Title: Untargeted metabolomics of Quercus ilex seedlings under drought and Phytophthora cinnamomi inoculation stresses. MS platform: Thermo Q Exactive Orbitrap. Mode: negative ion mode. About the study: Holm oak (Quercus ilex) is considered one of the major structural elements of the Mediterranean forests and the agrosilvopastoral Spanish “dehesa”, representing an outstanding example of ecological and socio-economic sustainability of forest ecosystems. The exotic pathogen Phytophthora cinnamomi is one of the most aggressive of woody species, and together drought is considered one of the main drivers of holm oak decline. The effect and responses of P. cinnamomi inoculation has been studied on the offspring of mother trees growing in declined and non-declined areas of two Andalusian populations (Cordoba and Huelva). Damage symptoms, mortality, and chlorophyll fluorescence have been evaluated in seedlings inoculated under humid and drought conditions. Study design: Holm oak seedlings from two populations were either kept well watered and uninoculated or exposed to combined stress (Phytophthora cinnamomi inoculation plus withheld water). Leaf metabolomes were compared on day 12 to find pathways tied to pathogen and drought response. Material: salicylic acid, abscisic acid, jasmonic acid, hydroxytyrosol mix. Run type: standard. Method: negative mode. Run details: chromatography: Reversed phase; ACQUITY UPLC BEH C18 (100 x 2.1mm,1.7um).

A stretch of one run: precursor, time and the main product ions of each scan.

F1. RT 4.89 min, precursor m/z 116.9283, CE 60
<peaks>
73.0295 : 0.01
99.9258 : 0.87
116.9286 : 1.00
</peaks>

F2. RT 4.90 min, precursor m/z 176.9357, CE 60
<peaks>
61.0422 : 0.01
62.9642 : 0.01
78.9591 : 1.00
94.9925 : 0.01
99.9258 : 0.02
116.9283 : 0.03
118.9663 : 0.03
146.8987 : 0.03
158.9253 : 0.08
163.0529 : 0.01
176.9355 : 0.04
</peaks>

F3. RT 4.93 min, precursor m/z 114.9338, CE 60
<peaks>
68.9958 : 1.00
69.9991 : 0.03
78.9591 : 0.01
97.9314 : 0.19
114.9341 : 0.22
</peaks>

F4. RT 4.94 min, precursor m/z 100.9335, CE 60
<peaks>
68.9057 : 0.01
83.9309 : 0.17
100.9336 : 1.00
</peaks>

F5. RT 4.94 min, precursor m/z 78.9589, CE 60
<peaks>
62.9642 : 0.01
78.9591 : 1.00
</peaks>

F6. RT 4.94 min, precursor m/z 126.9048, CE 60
<peaks>
66.9725 : 0.01
67.0517 : 0.01
119.0489 : 0.01
126.9050 : 1.00
</peaks>

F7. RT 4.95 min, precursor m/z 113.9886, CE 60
<peaks>
68.9958 : 1.00
69.9991 : 0.91
113.9889 : 0.04
</peaks>

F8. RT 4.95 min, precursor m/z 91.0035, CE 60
<peaks>
63.9013 : 0.79
82.4641 : 1.00
</peaks>

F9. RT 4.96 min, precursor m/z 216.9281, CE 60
<peaks>
78.9591 : 1.00
96.9696 : 0.41
154.8992 : 0.01
198.9188 : 0.01
</peaks>

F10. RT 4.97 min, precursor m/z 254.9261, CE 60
<peaks>
51.4347 : 0.02
69.2624 : 0.01
77.9220 : 0.02
78.9591 : 1.00
91.4591 : 0.04
186.9393 : 0.24
</peaks>

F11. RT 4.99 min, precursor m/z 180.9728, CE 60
<peaks>
59.0138 : 0.01
68.9958 : 1.00
73.9235 : 0.01
78.9590 : 0.13
84.9906 : 0.02
86.9863 : 0.25
90.9041 : 0.02
92.9201 : 0.15
92.9939 : 0.02
96.9695 : 0.04
109.8785 : 0.01
112.9856 : 0.52
136.9099 : 0.04
</peaks>

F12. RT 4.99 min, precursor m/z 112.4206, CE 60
<peaks>
68.9957 : 1.00
</peaks>

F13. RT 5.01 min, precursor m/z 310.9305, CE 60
<peaks>
62.9977 : 0.07
63.0012 : 0.08
63.0257 : 0.08
66.9787 : 0.08
78.9591 : 0.80
118.9662 : 0.77
146.9613 : 1.00
152.9048 : 0.31
174.9561 : 0.92
196.8936 : 0.15
204.7986 : 0.10
</peaks>

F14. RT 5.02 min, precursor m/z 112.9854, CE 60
<peaks>
68.9958 : 1.00
112.9856 : 0.02
</peaks>

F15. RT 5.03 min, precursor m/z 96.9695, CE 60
<peaks>
78.9591 : 1.00
96.9696 : 0.09
</peaks>

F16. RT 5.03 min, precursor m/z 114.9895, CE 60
<peaks>
68.9958 : 1.00
69.9990 : 0.03
78.9589 : 0.01
97.9313 : 0.19
114.9898 : 0.03
</peaks>

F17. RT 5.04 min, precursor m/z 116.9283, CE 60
<peaks>
99.9258 : 0.88
116.9286 : 1.00
</peaks>

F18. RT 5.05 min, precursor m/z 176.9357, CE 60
<peaks>
62.9640 : 0.02
67.9728 : 0.01
78.9591 : 1.00
99.9258 : 0.02
116.9285 : 0.04
118.9662 : 0.02
132.9721 : 0.02
146.8989 : 0.04
158.9255 : 0.09
176.9359 : 0.06
</peaks>

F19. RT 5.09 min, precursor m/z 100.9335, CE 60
<peaks>
83.9308 : 0.15
100.9336 : 1.00
</peaks>

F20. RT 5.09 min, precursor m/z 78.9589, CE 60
<peaks>
62.9641 : 0.01
78.9591 : 1.00
</peaks>

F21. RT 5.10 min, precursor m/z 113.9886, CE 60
<peaks>
68.9958 : 1.00
69.9991 : 0.96
113.9890 : 0.05
</peaks>

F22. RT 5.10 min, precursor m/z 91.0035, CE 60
<peaks>
54.8132 : 0.86
60.3712 : 0.97
60.9315 : 0.94
67.3026 : 0.93
85.7698 : 1.00
</peaks>

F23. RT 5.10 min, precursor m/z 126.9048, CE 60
<peaks>
91.4608 : 0.01
126.9050 : 1.00
</peaks>

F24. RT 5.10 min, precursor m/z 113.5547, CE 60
<peaks>
68.9958 : 1.00
69.9991 : 0.93
</peaks>

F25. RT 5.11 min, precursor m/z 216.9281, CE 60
<peaks>
78.9591 : 1.00
96.9696 : 0.49
198.9184 : 0.02
</peaks>

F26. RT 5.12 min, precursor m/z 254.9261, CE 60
<peaks>
69.9278 : 0.02
74.0752 : 0.02
78.9591 : 1.00
112.9857 : 0.03
186.9390 : 0.24
191.9863 : 0.02
</peaks>

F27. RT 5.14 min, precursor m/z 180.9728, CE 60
<peaks>
68.9958 : 1.00
71.0140 : 0.01
78.9591 : 0.14
84.9906 : 0.02
86.9864 : 0.23
90.9045 : 0.02
92.9200 : 0.12
96.9695 : 0.03
112.9856 : 0.45
136.9099 : 0.04
136.9830 : 0.02
</peaks>

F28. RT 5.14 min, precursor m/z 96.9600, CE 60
<peaks>
78.9591 : 1.00
96.9604 : 0.02
</peaks>

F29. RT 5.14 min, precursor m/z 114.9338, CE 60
<peaks>
68.9958 : 1.00
69.9991 : 0.03
78.9589 : 0.01
97.9313 : 0.18
114.9340 : 0.23
</peaks>

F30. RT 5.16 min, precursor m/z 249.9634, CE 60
<peaks>
58.9913 : 0.09
60.9871 : 0.29
68.9957 : 1.00
69.9992 : 0.39
78.9589 : 0.14
112.9857 : 0.45
113.9890 : 0.41
122.9329 : 0.05
146.1251 : 0.07
154.9736 : 0.18
155.9776 : 0.23
175.9178 : 0.10
202.8767 : 0.06
</peaks>

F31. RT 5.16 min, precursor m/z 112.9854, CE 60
<peaks>
68.9958 : 1.00
112.9856 : 0.03
</peaks>

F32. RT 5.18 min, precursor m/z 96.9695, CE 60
<peaks>
78.9590 : 1.00
96.9696 : 0.09
</peaks>

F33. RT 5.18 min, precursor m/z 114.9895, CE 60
<peaks>
68.9958 : 1.00
69.9991 : 0.03
78.9591 : 0.01
97.9313 : 0.19
114.9897 : 0.02
</peaks>

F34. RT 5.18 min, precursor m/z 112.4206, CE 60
<peaks>
68.9957 : 1.00
</peaks>

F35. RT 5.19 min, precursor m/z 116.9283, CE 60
<peaks>
99.9258 : 0.85
116.9285 : 1.00
</peaks>

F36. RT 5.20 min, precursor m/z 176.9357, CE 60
<peaks>
62.9640 : 0.03
67.0865 : 0.01
70.0781 : 0.02
78.9591 : 1.00
99.9260 : 0.03
116.9283 : 0.03
120.9622 : 0.02
146.8988 : 0.05
158.9255 : 0.08
176.9359 : 0.06
</peaks>

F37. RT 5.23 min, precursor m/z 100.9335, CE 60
<peaks>
83.9309 : 0.13
100.9336 : 1.00
</peaks>

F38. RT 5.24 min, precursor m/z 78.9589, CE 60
<peaks>
62.9641 : 0.01
78.9591 : 1.00
</peaks>

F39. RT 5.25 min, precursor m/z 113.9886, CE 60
<peaks>
68.9958 : 1.00
69.9991 : 0.97
113.9889 : 0.05
</peaks>

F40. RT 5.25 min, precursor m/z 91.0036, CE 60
<peaks>
67.2150 : 0.83
67.3421 : 0.74
72.8138 : 0.75
73.9594 : 1.00
88.1759 : 0.88
</peaks>

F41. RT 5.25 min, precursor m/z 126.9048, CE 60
<peaks>
52.9253 : 0.01
91.4620 : 0.02
126.9050 : 1.00
</peaks>

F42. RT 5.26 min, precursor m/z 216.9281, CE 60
<peaks>
78.9591 : 1.00
96.9696 : 0.42
198.9184 : 0.02
</peaks>

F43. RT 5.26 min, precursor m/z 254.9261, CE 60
<peaks>
78.9590 : 1.00
85.9499 : 0.02
87.0094 : 0.02
112.9858 : 0.02
186.8661 : 0.03
186.9393 : 0.24
</peaks>

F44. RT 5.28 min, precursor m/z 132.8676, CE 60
<peaks>
78.9591 : 0.39
96.9695 : 0.31
100.9333 : 0.06
102.9322 : 0.11
102.9379 : 0.04
115.0034 : 0.03
115.9207 : 0.18
117.9189 : 0.05
132.8678 : 1.00
</peaks>

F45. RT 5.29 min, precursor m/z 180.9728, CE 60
<peaks>
68.9958 : 1.00
71.0140 : 0.01
78.9591 : 0.12
86.9863 : 0.23
90.9042 : 0.01
92.9199 : 0.10
96.9697 : 0.03
112.9856 : 0.47
</peaks>

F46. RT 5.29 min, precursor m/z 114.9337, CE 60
<peaks>
68.9958 : 1.00
69.9990 : 0.03
78.9590 : 0.02
97.9314 : 0.20
114.9341 : 0.23
</peaks>

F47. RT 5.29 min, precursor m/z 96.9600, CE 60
<peaks>
78.9590 : 1.00
96.9603 : 0.02
</peaks>

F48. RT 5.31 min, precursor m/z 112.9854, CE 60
<peaks>
68.9958 : 1.00
112.9856 : 0.02
</peaks>

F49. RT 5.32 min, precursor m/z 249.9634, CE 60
<peaks>
58.9913 : 0.06
60.9872 : 0.27
61.9884 : 0.08
68.9958 : 1.00
69.9991 : 0.21
78.9590 : 0.07
110.9392 : 0.05
112.9856 : 0.38
113.9891 : 0.46
132.9232 : 0.06
145.0364 : 0.05
152.8058 : 0.05
154.9740 : 0.20
155.9775 : 0.22
222.2561 : 0.07
</peaks>

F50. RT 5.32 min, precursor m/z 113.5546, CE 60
<peaks>
68.9958 : 1.00
69.9991 : 0.96
</peaks>

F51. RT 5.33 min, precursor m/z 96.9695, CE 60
<peaks>
78.9591 : 1.00
96.9696 : 0.09
</peaks>

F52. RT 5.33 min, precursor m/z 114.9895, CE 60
<peaks>
68.9958 : 1.00
69.9991 : 0.03
97.9313 : 0.19
114.9897 : 0.03
</peaks>

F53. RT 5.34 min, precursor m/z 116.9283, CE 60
<peaks>
99.9258 : 0.88
116.9286 : 1.00
</peaks>

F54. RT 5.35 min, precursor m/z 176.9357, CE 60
<peaks>
62.9640 : 0.02
72.9012 : 0.02
78.9591 : 1.00
116.9285 : 0.04
146.8985 : 0.04
148.9658 : 0.02
158.9255 : 0.10
176.9363 : 0.06
</peaks>

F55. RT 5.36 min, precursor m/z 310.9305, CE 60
<peaks>
78.9590 : 0.78
90.9712 : 0.19
118.9661 : 0.98
123.9395 : 0.10
146.9613 : 1.00
152.9046 : 0.27
174.9561 : 0.95
247.2204 : 0.11
</peaks>

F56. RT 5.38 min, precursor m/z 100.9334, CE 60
<peaks>
72.9480 : 0.01
83.9309 : 0.17
100.9336 : 1.00
</peaks>

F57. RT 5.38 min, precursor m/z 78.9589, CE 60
<peaks>
62.9641 : 0.01
78.9591 : 1.00
</peaks>

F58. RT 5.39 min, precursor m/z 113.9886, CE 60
<peaks>
68.9958 : 1.00
69.9991 : 0.94
113.9889 : 0.05
</peaks>

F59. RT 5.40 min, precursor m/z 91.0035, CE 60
<peaks>
57.4804 : 0.81
63.0380 : 0.96
63.3546 : 0.91
63.8011 : 1.00
</peaks>

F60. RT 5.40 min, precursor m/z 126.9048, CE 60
<peaks>
88.0197 : 0.01
91.4627 : 0.02
126.9050 : 1.00
</peaks>

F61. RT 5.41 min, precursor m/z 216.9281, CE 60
<peaks>
78.9591 : 1.00
96.9696 : 0.44
198.9185 : 0.01
</peaks>

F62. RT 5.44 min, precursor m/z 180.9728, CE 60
<peaks>
59.0138 : 0.01
68.9958 : 1.00
71.9677 : 0.01
78.9590 : 0.10
86.9864 : 0.23
90.9045 : 0.01
92.9202 : 0.08
92.9945 : 0.01
112.9856 : 0.44
136.9827 : 0.02
</peaks>

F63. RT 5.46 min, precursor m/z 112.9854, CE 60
<peaks>
68.9958 : 1.00
112.9856 : 0.02
</peaks>
